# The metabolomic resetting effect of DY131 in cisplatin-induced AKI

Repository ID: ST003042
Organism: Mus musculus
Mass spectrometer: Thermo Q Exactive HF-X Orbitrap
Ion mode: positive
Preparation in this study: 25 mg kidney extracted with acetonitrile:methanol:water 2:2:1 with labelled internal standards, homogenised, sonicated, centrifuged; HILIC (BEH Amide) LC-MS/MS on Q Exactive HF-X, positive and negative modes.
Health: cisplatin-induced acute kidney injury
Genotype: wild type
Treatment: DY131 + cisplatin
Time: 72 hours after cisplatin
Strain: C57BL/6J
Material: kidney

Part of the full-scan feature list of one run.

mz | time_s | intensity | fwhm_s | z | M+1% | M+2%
429.4 | 23 | 2.2e5 | 4 | 1 | 31 | -
133.1 | 23 | 1.3e5 | 5 | - | - | -
164.1 | 23 | 1.4e4 | 17 | - | - | -
227.2 | 23 | 1.1e4 | 6 | - | - | -
338.2 | 23 | 1.1e4 | 7 | - | - | -
157.1 | 24 | 2.5e5 | 17 | - | - | -
491.3 | 24 | 1.1e5 | 4 | 1 | 30 | -
694.1 | 24 | 6.8e4 | 3 | - | - | -
187.1 | 24 | 5.7e4 | 25 | - | - | -
223.1 | 25 | 4.6e4 | 4 | - | - | -
238.2 | 25 | 4.0e4 | 25 | - | - | -
161.1 | 25 | 2.1e4 | 6 | - | - | -
396.1 | 25 | 1.9e4 | 5 | - | - | -
341.2 | 25 | 9.3e3 | 9 | - | - | -
334.0 | 26 | 8.3e4 | 5 | - | - | -
296.1 | 27 | 1.9e5 | 3 | - | - | -
254.1 | 27 | 1.4e5 | 4 | - | - | -
367.3 | 28 | 5.8e4 | 6 | - | - | -
196.2 | 28 | 1.3e4 | 6 | - | - | -
284.1 | 28 | 3.0e5 | 6 | - | - | -
175.1 | 28 | 3.0e5 | 4 | - | - | -
106.1 | 28 | 1.2e5 | 4 | - | - | -
151.1 | 28 | 7.9e4 | 5 | - | - | -
233.9 | 28 | 6.5e4 | 6 | - | - | -
225.2 | 28 | 2.7e4 | 6 | - | - | -
85.1 | 29 | 8.7e4 | 9 | - | - | -
235.9 | 29 | 4.8e4 | 7 | - | - | -
926.3 | 30 | 3.9e5 | 3 | - | - | -
999.3 | 30 | 2.8e5 | 3 | - | - | -
998.3 | 30 | 2.7e5 | 4 | - | - | -
896.8 | 30 | 2.3e5 | 3 | - | - | -
898.8 | 30 | 1.6e5 | 4 | 1 | 69 | -
872.8 | 30 | 1.6e5 | 4 | 1 | 61 | 26
947.8 | 30 | 9.6e4 | 3 | - | - | -
844.7 | 30 | 9.1e4 | 7 | - | - | -
656.5 | 31 | 3.6e5 | 4 | - | - | -
680.5 | 31 | 3.6e5 | 5 | - | - | -
538.2 | 31 | 3.1e5 | 3 | - | - | -
654.5 | 31 | 2.9e5 | 4 | - | - | -
777.2 | 31 | 2.8e5 | 5 | - | - | -
